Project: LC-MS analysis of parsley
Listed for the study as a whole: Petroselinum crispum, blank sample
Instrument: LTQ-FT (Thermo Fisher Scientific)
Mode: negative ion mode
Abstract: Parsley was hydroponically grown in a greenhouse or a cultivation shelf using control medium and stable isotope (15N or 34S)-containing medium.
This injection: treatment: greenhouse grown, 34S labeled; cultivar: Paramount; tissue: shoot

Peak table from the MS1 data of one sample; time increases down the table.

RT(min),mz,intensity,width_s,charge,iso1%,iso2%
50.21,607.3344,2.5e4,23,1,39,-
50.21,1005.4772,2.4e4,13,1,39,-
50.24,593.2822,4.2e4,13,1,27,-
50.24,1127.3843,3.1e4,21,1,58,28
50.24,639.2304,2.1e4,15,1,29,-
50.28,563.1415,4.4e4,53,-,-,-
50.28,591.1729,3.4e4,17,-,-,-
50.28,689.3033,2.7e4,12,1,31,-
50.28,941.4614,1.9e4,12,1,56,-
50.31,915.4461,6.3e4,12,1,42,18
50.31,445.2085,3.4e4,15,1,19,18
50.31,489.1045,2.0e4,21,1,27,-
50.31,1117.3635,1.9e4,12,1,57,-
50.34,1179.3438,2.8e4,14,1,47,-
50.34,1117.5457,2.6e4,12,1,66,22
50.38,489.1984,1.0e5,19,1,25,-
50.38,443.1929,6.8e4,21,1,21,-
50.38,565.3238,3.8e4,21,1,26,-
50.38,1093.3426,3.2e4,23,1,55,-
50.41,653.1727,8.6e4,13,1,28,-
50.41,607.1675,6.5e4,13,1,26,-
50.41,1343.3187,3.6e4,13,1,74,31
50.41,519.3182,2.7e4,19,-,-,-
50.41,1257.3178,2.4e4,13,1,62,27
50.45,681.3708,9.7e4,15,1,33,7
50.45,999.3003,7.2e4,11,1,42,-
50.48,965.3315,8.2e4,13,1,57,-
50.48,1125.2741,6.6e4,11,1,57,12
50.48,633.1834,5.6e4,15,1,29,-
50.48,703.2823,5.4e4,13,1,31,-
50.48,961.2995,5.3e4,16,1,49,-
50.48,613.2511,3.3e4,13,1,41,-
50.48,994.1961,2.0e4,13,2,94,-
50.52,491.2140,9.5e4,44,-,-,-
50.52,753.3920,3.1e4,28,1,33,-
50.52,581.5516,2.3e4,9,-,-,-
50.52,973.2271,2.2e4,11,-,-,-
50.52,526.1691,2.1e4,25,-,-,-
50.52,649.9673,1.9e4,18,-,-,-
50.56,1197.2603,8.4e4,25,1,50,21
50.56,1009.3215,3.8e4,14,1,63,-
50.56,526.1788,3.4e4,33,-,-,-
50.56,581.5648,3.3e4,24,-,-,-
50.56,1097.4089,2.9e4,16,1,66,-
50.56,613.8730,2.6e4,19,-,-,-
50.56,480.4254,2.4e4,24,-,-,-
50.56,552.4879,2.2e4,25,-,-,-
50.56,625.3087,2.1e4,16,-,-,-
50.56,690.6058,2.1e4,27,-,-,-
50.56,736.6455,2.1e4,29,-,-,-
50.56,842.1741,2.1e4,23,1,57,-
50.59,481.1724,5.9e4,17,1,31,-
50.59,1071.3213,5.8e4,14,1,51,17
50.59,1051.2014,2.4e4,19,1,38,-
50.59,373.1873,1.9e4,23,-,-,-
50.63,939.3146,7.3e4,14,1,58,-
50.63,999.2810,4.3e4,12,1,42,14
50.63,1360.2825,4.3e4,16,2,141,-
50.63,421.2084,3.1e4,19,1,27,-
50.63,526.1877,2.8e4,26,-,-,-
50.63,1035.1436,2.5e4,23,1,74,-
50.63,613.8834,2.3e4,30,-,-,-
50.63,1381.1926,2.1e4,32,-,-,-
50.63,480.4331,2.1e4,23,-,-,-
50.63,552.4963,1.8e4,42,-,-,-
50.67,1403.2832,6.5e4,14,2,126,-
50.67,1144.2274,5.2e4,16,2,106,-
50.67,885.1736,3.0e4,19,2,108,-
50.67,699.1786,2.3e4,28,-,-,-
50.67,526.2051,2.1e4,14,-,-,-
50.67,1207.2805,2.0e4,25,1,46,-
50.67,991.2175,1.9e4,19,1,54,-
50.67,581.5956,1.8e4,14,-,-,-
50.67,1104.9833,1.8e4,23,-,-,-
50.67,1101.2262,1.8e4,19,2,116,-
50.72,975.3155,4.3e4,16,1,54,13
50.72,739.1885,2.9e4,18,1,46,-
50.72,689.1728,2.9e4,18,-,-,-
50.72,613.8925,2.2e4,26,-,-,-
50.72,1418.2884,2.2e4,14,2,154,-
50.72,480.4398,1.9e4,28,-,-,-
50.76,311.0566,9.2e4,23,-,-,-
50.76,1093.2471,4.7e4,14,1,49,18
50.76,581.5773,3.1e4,26,-,-,-
50.76,953.3308,3.0e4,11,-,-,-
50.76,649.9958,2.8e4,26,-,-,-
50.76,842.6754,2.5e4,23,-,-,-
50.76,736.6603,2.1e4,34,-,-,-
50.80,617.1520,3.0e4,21,-,-,-
50.80,531.1516,2.8e4,19,1,27,-
50.80,963.3165,2.7e4,14,1,51,-
50.80,481.2299,2.2e4,14,-,-,-
50.83,1019.2690,5.9e4,14,1,55,-
50.83,611.2564,5.0e4,16,1,26,-
50.83,1033.2836,4.1e4,11,1,47,-
50.87,975.2428,2.7e4,20,1,44,21
50.87,957.2319,2.4e4,14,1,46,-
50.87,598.1865,1.7e4,31,-,-,-
50.91,515.1775,9.0e4,13,1,30,-
50.91,705.2034,5.0e4,13,1,34,-
50.95,509.2246,8.4e4,18,1,26,-
50.95,761.2299,4.9e4,16,1,33,-
50.95,1097.3725,4.3e4,13,1,53,-
50.95,661.2716,2.2e4,24,1,34,-
50.95,905.3667,1.9e4,9,1,34,-
50.95,1001.4462,1.7e4,11,1,45,-
50.99,413.1458,2.5e4,16,1,17,-
50.99,509.2036,1.8e4,14,1,28,-
51.05,1019.3411,3.6e4,34,1,51,-
51.09,489.1983,9.0e4,22,1,26,3
51.09,443.1927,6.0e4,22,1,19,-
51.09,597.1832,5.3e4,35,-,-,-
51.09,423.2241,2.2e4,20,1,22,-
51.13,679.3549,3.5e4,36,1,36,-
51.17,991.3110,4.7e4,18,1,44,27
51.17,587.1413,2.2e4,18,1,34,-
51.20,1253.2854,3.3e4,13,1,48,24
51.20,569.1883,2.7e4,16,1,26,-
51.20,883.2308,2.3e4,29,1,46,-
51.20,1313.2699,2.1e4,16,1,56,34
51.20,526.1963,1.8e4,9,-,-,-
51.20,650.0000,1.8e4,14,-,-,-
51.20,791.1579,1.7e4,13,2,58,-
51.24,1283.2960,6.6e4,13,1,62,21
51.24,1227.2686,2.4e4,38,-,-,-
51.24,953.3312,2.2e4,13,1,58,-
51.24,1065.1729,1.9e4,16,1,42,-
51.24,931.2526,1.9e4,16,1,47,-
51.28,481.2297,5.3e4,16,1,20,-
51.28,1225.2910,4.6e4,16,1,51,-
51.28,435.2242,4.1e4,13,1,20,-
51.28,284.0330,4.1e4,18,1,14,-
51.28,983.3428,3.4e4,13,1,63,-
51.28,1183.3739,3.1e4,13,1,67,24
51.28,621.1832,1.8e4,16,1,35,-
51.32,1223.3851,6.0e4,16,1,70,24
51.32,633.1833,5.5e4,18,1,32,-
51.32,761.2304,4.9e4,16,1,41,-
51.32,695.3500,2.2e4,25,1,43,-
51.32,1193.3746,2.2e4,13,1,67,25
51.32,581.5970,2.2e4,36,-,-,-
51.32,526.2090,2.0e4,25,-,-,-
51.39,1299.2906,2.3e4,14,1,87,25
51.43,651.3235,9.7e4,14,1,27,4
51.43,551.3447,1.8e4,16,-,-,-
51.47,613.2508,9.5e4,14,1,32,6
51.47,772.2091,2.5e4,14,1,33,-
51.47,691.1517,2.1e4,18,1,28,-
51.47,995.3066,1.8e4,14,1,51,-
51.51,577.2145,9.3e4,18,1,25,5
51.51,511.1465,4.9e4,20,1,24,-
51.51,533.2246,4.8e4,22,1,27,-
51.51,639.2301,1.8e4,16,1,22,-
51.54,1125.3304,1.9e4,16,1,71,-
51.58,423.2241,6.5e4,13,1,16,-
51.58,1095.2600,6.2e4,10,-,-,-
51.58,469.2297,3.9e4,15,1,25,-
51.58,971.3415,3.6e4,13,1,48,19
51.58,1021.2630,2.9e4,22,1,44,-
51.58,466.1990,2.1e4,18,-,-,-
51.61,547.1463,7.8e4,17,-,-,-
51.61,593.1518,6.0e4,15,1,32,-
51.61,767.3710,3.4e4,40,1,43,9
51.61,699.2505,3.0e4,15,1,28,-
51.61,537.1256,2.3e4,20,1,32,-
51.61,647.2924,2.3e4,17,1,32,-
51.61,839.3925,1.7e4,74,-,-,-
51.65,1139.3099,7.9e4,13,1,54,22
51.65,651.1562,2.4e4,13,-,-,-
51.65,969.2325,2.2e4,20,-,-,-
51.68,1019.3414,2.7e4,20,1,54,15
51.68,733.1988,2.7e4,17,1,31,-
51.68,937.3145,1.8e4,57,-,-,-
51.72,678.1760,9.4e4,20,-,-,-
51.72,1121.2781,3.2e4,20,1,58,20
51.72,579.3030,2.7e4,13,1,23,-
51.72,769.1620,2.7e4,16,1,35,-
51.72,1183.3949,2.0e4,13,1,35,-
51.75,397.1506,3.7e4,9,-,-,-
51.75,993.2896,3.5e4,33,1,51,-
51.79,849.2468,3.5e4,16,1,44,12
51.79,593.2089,2.7e4,16,1,25,-
51.83,883.2303,6.4e4,18,1,43,16
51.83,811.2092,4.7e4,14,1,38,9
51.83,805.3304,2.1e4,14,1,38,-
51.83,959.2463,1.8e4,14,1,49,-
51.87,397.1508,8.6e4,14,1,19,-
51.87,763.2459,3.3e4,14,1,35,-
51.87,797.2301,3.1e4,23,-,-,-
51.87,883.2878,2.6e4,14,1,35,14
51.87,443.1563,2.1e4,18,1,26,-
51.87,1091.2896,1.8e4,18,1,57,18
51.91,689.3025,1.0e5,14,1,31,6
51.91,989.2580,3.5e4,20,1,49,18
51.91,441.1405,1.9e4,16,1,19,-
51.94,575.2717,3.1e4,21,1,26,-
51.94,1005.2530,1.9e4,16,1,51,-
51.94,899.2828,1.8e4,14,1,39,-
51.98,889.3715,5.1e4,11,1,41,-
52.02,995.3412,7.2e4,28,1,47,17
52.02,905.3663,3.0e4,16,1,46,-
52.06,585.2195,3.1e4,19,1,29,-
52.10,693.2777,1.9e4,17,1,32,-
52.18,647.1984,3.4e4,16,1,33,-
52.22,510.2198,2.8e4,26,1,18,-
52.26,941.4607,7.6e4,14,1,49,16
52.26,1153.2705,4.9e4,16,1,62,20
52.26,1099.3893,4.2e4,14,1,60,-
52.26,813.3764,3.9e4,16,1,40,-
52.26,1097.3730,3.6e4,28,1,68,-
52.26,1095.4308,2.2e4,16,1,46,16
52.26,483.2009,2.2e4,26,1,24,32
52.26,717.2043,2.1e4,23,1,43,-
52.26,526.2309,2.0e4,7,-,-,-
52.26,577.2874,2.0e4,23,1,36,-
52.26,1211.3114,1.9e4,11,1,41,-
52.26,1053.3846,1.8e4,14,1,58,-
52.30,587.1414,7.3e4,20,1,31,-
52.30,1355.3538,6.5e4,14,1,62,24
52.30,1139.3850,6.5e4,14,1,56,-
52.30,1297.3133,6.3e4,14,1,59,25
52.30,751.2121,3.6e4,18,1,51,-
52.30,661.1779,2.6e4,16,1,27,-
52.30,709.1781,2.3e4,16,1,36,-
52.30,933.4709,2.1e4,14,1,40,-
52.30,635.2564,1.9e4,16,1,40,-
52.30,581.6094,1.8e4,39,-,-,-
52.33,917.4613,2.8e4,14,1,41,-
52.33,526.1899,2.0e4,14,-,-,-
52.33,649.9987,1.7e4,11,-,-,-
52.37,1173.4273,6.0e4,13,1,59,22
52.37,1115.3838,3.0e4,13,1,62,-
52.37,533.2246,2.7e4,20,1,24,-
52.37,581.5904,2.0e4,23,-,-,-
52.37,650.0136,1.8e4,16,-,-,-
52.37,526.2020,1.7e4,34,-,-,-
52.41,577.2148,4.5e4,18,1,25,-
52.41,971.3416,2.4e4,13,1,49,-
52.41,632.1575,2.1e4,15,2,46,-
52.41,1073.3740,2.1e4,13,1,53,-
52.41,961.2412,1.9e4,11,1,43,-
52.45,797.2302,8.4e4,20,1,41,10
52.45,1043.2320,4.6e4,15,1,46,13
52.45,669.1466,3.7e4,13,1,33,-
52.45,610.1623,3.3e4,18,2,53,-
52.52,1117.3999,1.8e4,13,1,66,21
52.55,1241.2855,2.4e4,13,1,49,26
52.55,1413.3980,2.1e4,14,1,66,42
52.55,353.1605,1.8e4,14,-,-,-
52.59,941.2727,5.9e4,21,1,50,13
52.59,789.2822,2.1e4,16,1,40,90
52.59,579.2302,1.8e4,18,1,24,-
52.59,526.2106,1.7e4,18,-,-,-
52.63,1387.3456,4.4e4,12,1,73,32
52.63,1141.4007,3.5e4,14,1,54,22
52.63,849.2470,2.5e4,14,1,44,-
52.63,1343.3184,2.4e4,14,1,61,31
52.63,835.2676,2.1e4,17,1,41,-
52.63,313.0722,1.9e4,16,-,-,-
52.63,581.5979,1.8e4,25,-,-,-
52.67,845.3824,4.2e4,14,1,38,7
52.67,1091.3264,3.2e4,14,1,59,24
52.71,353.1609,6.7e4,15,1,16,-
52.71,795.3088,1.7e4,15,1,51,-
52.75,1207.2795,7.5e4,20,1,55,20
52.75,559.1464,6.0e4,17,2,56,-
52.75,819.2145,5.8e4,17,1,47,12
52.75,603.1362,5.4e4,20,2,74,-
52.79,709.1624,4.8e4,15,1,26,-
52.79,581.1415,4.7e4,20,2,56,-
52.79,529.2399,2.7e4,15,1,19,-
52.83,713.3029,2.2e4,17,1,42,-
52.87,699.2505,4.7e4,15,1,31,-
52.87,383.1352,2.9e4,17,1,16,-
52.92,781.1985,6.1e4,15,1,34,10
52.96,791.2041,1.0e5,15,1,32,7
52.96,687.2868,5.1e4,15,1,32,7
52.96,747.2147,2.2e4,17,1,41,-
52.96,583.1674,1.8e4,12,1,27,-
52.96,1145.3374,1.7e4,15,1,54,-
53.00,567.1726,4.3e4,17,1,25,-
53.00,577.2874,3.3e4,22,1,33,-
53.00,553.2147,3.0e4,15,1,25,-
53.00,509.2246,2.0e4,17,1,26,-
53.00,413.1458,1.9e4,20,1,18,-
53.04,639.1358,1.0e5,15,1,28,5
53.04,919.2886,2.1e4,20,1,44,-
53.08,607.1673,1.8e4,22,1,22,-
53.12,531.1812,6.8e4,15,1,27,-
53.12,779.2038,6.0e4,17,1,36,-
53.16,721.1623,3.9e4,17,1,28,-
53.16,471.1302,3.8e4,20,1,24,-
53.20,737.2299,2.6e4,40,1,29,11
53.20,661.2712,2.2e4,20,1,29,-
53.24,635.1620,1.0e5,15,1,29,6
53.24,685.3808,2.6e4,29,1,41,-
53.24,681.1675,2.0e4,15,1,28,-
53.24,803.2404,1.7e4,20,1,35,-
53.28,625.1566,2.8e4,15,1,33,-
53.33,423.2241,2.3e4,12,1,19,-
53.33,749.2298,2.1e4,15,1,38,-
53.33,381.1194,2.0e4,10,-,-,-
53.33,935.3761,1.7e4,15,1,39,-
53.37,781.2194,7.3e4,17,1,34,8
53.41,381.1195,4.1e4,12,1,17,-
53.41,863.3345,3.7e4,37,1,41,9
53.41,1085.3153,2.1e4,20,1,50,28
53.41,781.1990,1.8e4,22,1,37,-
53.45,873.3394,2.8e4,15,1,47,-
53.45,631.2414,2.6e4,42,1,28,-
53.53,449.2760,8.8e4,17,1,21,-
53.57,719.2193,2.5e4,17,1,35,8
53.62,883.2300,6.6e4,20,1,43,14
53.62,653.3390,5.5e4,25,-,-,-
53.62,993.3618,1.9e4,18,1,46,15
53.66,775.3028,7.2e4,15,1,34,7
53.66,849.2466,4.8e4,18,1,38,13
53.66,1027.2723,4.1e4,23,1,48,17
53.83,1267.3018,4.2e4,13,1,57,26
53.83,771.3810,2.8e4,23,1,35,13
53.83,917.2521,1.8e4,18,1,46,-
53.87,825.1887,2.0e4,20,1,35,-
53.91,969.2309,9.2e4,25,1,43,14
53.95,469.2295,7.7e4,15,1,17,-
53.95,1041.4188,1.9e4,32,1,52,-
54.03,573.2558,4.4e4,15,1,26,-
54.03,685.3805,3.9e4,17,1,34,8
54.03,631.1672,3.6e4,27,1,28,7
54.08,471.1302,3.3e4,30,1,24,-
54.08,481.2294,2.5e4,15,1,23,-
54.08,997.2986,1.9e4,25,1,47,19
54.16,815.2768,1.0e5,15,1,41,9
54.16,537.1618,9.4e4,15,1,23,4
54.16,775.3032,2.2e4,15,1,40,11
54.20,863.3343,1.0e5,20,1,37,10
54.20,1117.5440,3.4e4,15,1,62,22
54.24,803.2041,5.1e4,17,1,46,6
54.24,877.2775,3.9e4,19,1,50,14
54.24,921.3196,3.6e4,30,1,52,17
54.24,995.4136,1.9e4,35,1,64,-
54.28,573.1258,4.3e4,22,1,26,3
54.28,617.2622,3.6e4,19,1,29,-
54.28,529.1360,2.9e4,22,1,24,-
54.28,721.1779,2.8e4,22,1,33,-
54.32,795.1782,6.5e4,14,1,39,7
54.32,739.3397,4.4e4,24,1,29,8
54.32,1307.3113,2.1e4,12,1,70,28
54.32,813.2252,1.9e4,19,1,47,-
54.32,751.1886,1.9e4,17,1,35,-
54.36,781.2931,2.3e4,19,1,34,10
54.36,635.1623,2.2e4,27,-,-,-
54.40,733.2356,2.7e4,17,1,34,-
54.40,1087.5345,2.0e4,14,1,56,18
54.44,587.1413,2.4e4,37,1,28,-
54.48,593.1700,3.8e4,19,2,65,-
54.48,1231.3383,2.5e4,17,1,58,24
54.48,919.3042,2.4e4,14,1,40,-
54.52,579.2301,7.3e4,17,1,24,6
54.52,761.1943,2.4e4,15,1,35,-
54.52,705.1678,2.1e4,17,1,32,-
54.56,535.2402,4.1e4,17,1,24,-
54.56,403.1978,3.5e4,17,1,24,-
54.60,993.3612,3.8e4,12,1,51,16
54.60,679.1883,3.2e4,17,1,29,11
54.60,873.2458,1.9e4,20,1,42,-
54.64,625.2140,4.6e4,17,1,32,-
54.69,951.3286,9.2e4,27,1,52,14
54.69,651.3233,5.3e4,13,1,26,5
54.69,771.3808,3.1e4,20,1,39,11
54.73,997.3351,3.1e4,71,1,50,19
54.77,663.1567,1.9e4,15,1,34,-
54.81,957.2308,2.8e4,17,1,43,16
54.85,531.2817,6.1e4,15,1,26,-
54.93,1273.2913,3.4e4,10,1,58,19
54.97,949.3345,9.3e4,34,1,47,8
54.97,723.0657,2.5e4,14,1,38,-
54.97,1131.3366,2.5e4,12,1,59,32
54.97,686.1365,2.1e4,14,1,40,-
55.01,669.1464,2.5e4,17,1,33,-
55.01,1307.3109,1.9e4,12,1,55,26
55.05,1095.2784,7.5e4,15,1,58,23
55.05,637.2142,2.1e4,17,1,30,-
55.09,491.2866,8.0e4,15,1,26,-
55.09,535.2765,4.1e4,17,1,26,-
55.14,943.2669,4.5e4,17,1,51,14
55.14,835.2303,3.3e4,17,1,35,9
55.18,779.2190,2.2e4,30,1,43,-
55.30,617.2619,4.4e4,18,1,32,7
55.34,635.1772,4.7e4,23,1,34,7
55.34,623.1982,2.4e4,17,1,33,-
55.47,827.4434,2.1e4,15,1,43,9
55.56,721.1773,8.7e4,22,1,33,7
55.56,805.2200,6.0e4,18,-,-,-
55.56,687.1927,2.2e4,15,2,83,-
55.56,731.1829,1.9e4,15,2,91,-
55.60,1003.2521,7.1e4,17,1,50,16
55.60,677.1881,1.9e4,25,1,40,-
55.68,919.3045,2.7e4,15,1,43,-
55.72,781.2933,3.0e4,19,1,34,-
55.72,795.1786,2.1e4,17,1,41,-
